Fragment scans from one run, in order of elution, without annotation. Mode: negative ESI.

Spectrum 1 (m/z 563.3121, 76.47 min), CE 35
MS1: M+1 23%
MZ = [269.095,503.228]
h = [11,100]

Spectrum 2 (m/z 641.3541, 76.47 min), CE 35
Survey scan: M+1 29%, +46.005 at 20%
MZ = [623.441]
h = [100]

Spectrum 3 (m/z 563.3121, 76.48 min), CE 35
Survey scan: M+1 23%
MZ = [269.165,270.115,503.301,504.298]
h = [7,4,75,100]

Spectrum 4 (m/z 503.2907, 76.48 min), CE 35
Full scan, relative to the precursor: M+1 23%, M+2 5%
MZ = [277.208]
h = [100]

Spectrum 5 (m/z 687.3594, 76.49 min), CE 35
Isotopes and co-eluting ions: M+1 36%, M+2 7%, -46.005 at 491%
MZ = [253.879,310.201,352.271,355.390,388.316,438.719,458.256,469.034,475.366,484.967,488.385,529.190,534.277,540.090,552.083,580.869,582.222,588.130,593.196,606.276,610.007,623.596,624.299,625.605,629.414,642.088,644.358,654.677,669.752,670.394]
h = [9,4,8,7,4,5,6,9,8,5,4,18,17,15,6,11,5,9,5,5,7,17,100,7,13,85,6,6,10,10]

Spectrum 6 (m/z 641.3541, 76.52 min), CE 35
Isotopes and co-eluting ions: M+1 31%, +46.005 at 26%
MZ = [623.297]
h = [100]

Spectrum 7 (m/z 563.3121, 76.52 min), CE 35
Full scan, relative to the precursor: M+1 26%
MZ = [269.090,503.275,504.284]
h = [8,100,39]

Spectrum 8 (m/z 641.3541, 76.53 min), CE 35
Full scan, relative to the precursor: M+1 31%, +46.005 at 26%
MZ = [598.360,624.426]
h = [5,100]

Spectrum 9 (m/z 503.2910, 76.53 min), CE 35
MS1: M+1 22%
MZ = [277.303]
h = [100]

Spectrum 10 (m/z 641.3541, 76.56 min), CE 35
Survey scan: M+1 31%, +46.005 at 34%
MZ = [623.306]
h = [100]

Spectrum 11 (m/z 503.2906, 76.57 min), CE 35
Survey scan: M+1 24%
MZ = [277.242]
h = [100]

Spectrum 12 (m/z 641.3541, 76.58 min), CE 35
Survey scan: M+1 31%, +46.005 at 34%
MZ = [623.765,624.421]
h = [11,100]

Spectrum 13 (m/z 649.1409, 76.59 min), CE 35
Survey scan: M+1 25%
MZ = [224.149,461.238,518.977,601.615,604.088,606.078,606.682,631.430,632.462]
h = [4,5,7,5,4,100,16,12,7]

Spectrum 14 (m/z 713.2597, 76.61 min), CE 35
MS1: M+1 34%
MZ = [311.198,343.205,369.325,459.293,505.195,519.222,523.231,537.193,551.319,698.260]
h = [6,4,18,5,78,23,4,100,6,11]

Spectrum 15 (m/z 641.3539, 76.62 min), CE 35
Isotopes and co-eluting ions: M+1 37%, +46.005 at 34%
MZ = [211.196,624.424]
h = [6,100]

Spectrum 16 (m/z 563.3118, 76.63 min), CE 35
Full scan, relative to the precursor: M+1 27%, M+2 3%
MZ = [503.409,504.250,505.388]
h = [12,25,100]

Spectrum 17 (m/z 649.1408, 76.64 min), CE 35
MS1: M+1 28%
MZ = [217.212,282.880,313.310,499.224,550.551,564.170,570.221,587.163,589.529,606.008,606.679,613.809,617.279,622.537,631.472]
h = [7,6,4,5,6,5,7,9,13,100,4,9,6,4,15]

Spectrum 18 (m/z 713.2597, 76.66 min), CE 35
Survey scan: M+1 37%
MZ = [311.316,369.161,383.326,504.712,505.360,519.349,523.364,537.352,551.255,698.208]
h = [5,17,6,7,73,26,6,100,4,13]

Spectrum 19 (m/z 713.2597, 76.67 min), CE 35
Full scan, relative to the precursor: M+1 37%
MZ = [297.267,311.258,369.266,370.200,383.192,505.205,506.274,519.264,520.311,523.299,537.289,538.313,551.229,698.352,699.203]
h = [5,4,20,8,6,97,39,23,13,11,100,38,5,8,7]

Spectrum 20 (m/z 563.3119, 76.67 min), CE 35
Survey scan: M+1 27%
MZ = [503.209,504.273,505.397]
h = [9,31,100]

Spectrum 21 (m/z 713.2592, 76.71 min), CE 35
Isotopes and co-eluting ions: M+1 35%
MZ = [369.333,383.186,505.197,519.338,523.346,537.250,551.235,698.137]
h = [18,5,90,24,11,100,5,9]

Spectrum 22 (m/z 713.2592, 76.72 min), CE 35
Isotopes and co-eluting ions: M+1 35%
MZ = [311.253,369.173,370.238,383.195,505.317,506.335,519.151,520.292,523.165,537.224,538.318,698.306,699.243]
h = [6,20,5,6,97,21,24,8,10,100,37,9,4]

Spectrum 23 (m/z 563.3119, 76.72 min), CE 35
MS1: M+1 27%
MZ = [503.309,504.256,505.317]
h = [7,33,100]

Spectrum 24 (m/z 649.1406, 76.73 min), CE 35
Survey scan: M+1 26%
MZ = [605.225,631.345]
h = [100,4]

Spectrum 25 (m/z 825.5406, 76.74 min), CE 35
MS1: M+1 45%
MZ = [765.346]
h = [100]

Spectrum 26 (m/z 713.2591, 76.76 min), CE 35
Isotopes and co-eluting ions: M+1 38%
MZ = [297.125,311.173,369.203,383.273,505.196,506.318,519.217,520.242,523.224,537.310,538.341,551.375,698.188,699.297]
h = [6,5,17,7,93,25,26,9,13,100,30,4,10,4]

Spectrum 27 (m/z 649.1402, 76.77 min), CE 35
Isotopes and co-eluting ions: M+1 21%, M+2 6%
MZ = [602.819,605.170]
h = [4,100]

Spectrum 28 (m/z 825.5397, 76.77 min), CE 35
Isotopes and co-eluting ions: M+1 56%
MZ = [765.367]
h = [100]

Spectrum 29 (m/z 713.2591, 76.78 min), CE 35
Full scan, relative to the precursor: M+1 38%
MZ = [311.229,312.289,369.206,370.207,371.321,385.343,505.222,506.279,507.308,519.221,520.275,521.362,523.609,524.365,525.499,537.297,538.285,539.380,553.338,671.106,699.206,700.162,701.404]
h = [5,5,11,16,6,4,30,79,60,14,25,19,9,18,4,27,100,49,8,7,12,6,4]

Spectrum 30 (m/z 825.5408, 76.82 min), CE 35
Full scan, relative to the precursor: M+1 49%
MZ = [765.410,779.168,807.362]
h = [100,4,6]

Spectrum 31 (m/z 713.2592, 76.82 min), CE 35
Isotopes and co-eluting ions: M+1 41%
MZ = [297.136,369.330,370.267,383.228,384.346,505.278,506.185,507.294,519.233,520.221,521.357,524.329,525.496,537.217,538.276,539.293,553.238,671.123,695.210,699.507,700.350]
h = [5,11,13,5,8,33,66,50,6,19,16,4,7,25,100,80,6,5,6,8,17]

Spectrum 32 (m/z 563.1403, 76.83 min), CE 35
MZ = [269.093,502.582,503.310]
h = [13,13,100]

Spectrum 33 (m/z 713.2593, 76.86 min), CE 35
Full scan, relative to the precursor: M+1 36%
MZ = [207.087,297.002,298.150,370.326,371.247,461.264,505.308,506.283,507.233,520.399,521.317,525.170,537.530,538.314,539.307,552.088,553.519,578.090,669.318,699.294,700.288]
h = [5,4,8,26,5,5,28,84,56,12,16,8,25,100,68,5,7,4,4,7,16]

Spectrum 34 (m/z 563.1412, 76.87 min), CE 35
MZ = [269.036,502.607,503.392]
h = [20,10,100]

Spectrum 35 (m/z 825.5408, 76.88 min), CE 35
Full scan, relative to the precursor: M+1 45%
MZ = [736.304,765.826,766.446,790.340]
h = [4,27,100,6]

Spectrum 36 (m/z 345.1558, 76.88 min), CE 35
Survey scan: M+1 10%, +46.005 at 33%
MZ = [161.017,183.112,280.852,282.131,283.178,285.294,301.053,326.384,327.276,329.318]
h = [41,100,6,5,8,5,17,10,34,12]

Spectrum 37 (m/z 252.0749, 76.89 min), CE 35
MZ = [128.100,151.057,161.960,180.966,184.214,191.110,196.160,209.050,210.135,216.923,222.081,223.171,224.227,234.265,236.253]
h = [19,13,20,21,9,26,8,100,16,9,7,54,95,86,27]

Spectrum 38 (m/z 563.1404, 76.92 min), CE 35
MZ = [269.059,431.244,503.289]
h = [25,6,100]

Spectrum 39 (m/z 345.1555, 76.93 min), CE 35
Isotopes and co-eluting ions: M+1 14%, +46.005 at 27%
MZ = [113.135,141.020,160.982,183.144,216.188,281.190,297.224,301.275,309.091,315.320,327.280]
h = [10,10,55,100,4,4,5,20,11,4,42]

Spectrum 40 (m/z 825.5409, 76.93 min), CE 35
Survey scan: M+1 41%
MZ = [763.513,766.429,780.243]
h = [6,100,5]

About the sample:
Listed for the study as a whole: Petroselinum crispum, blank sample
Mass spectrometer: LTQ-FT (Thermo Fisher Scientific)
This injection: organism: Petroselinum crispum; tissue: shoot; cultivar: Paramount; treatment: greenhouse grown, 15N labeled
Data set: LC-MS analysis of parsley
Accession: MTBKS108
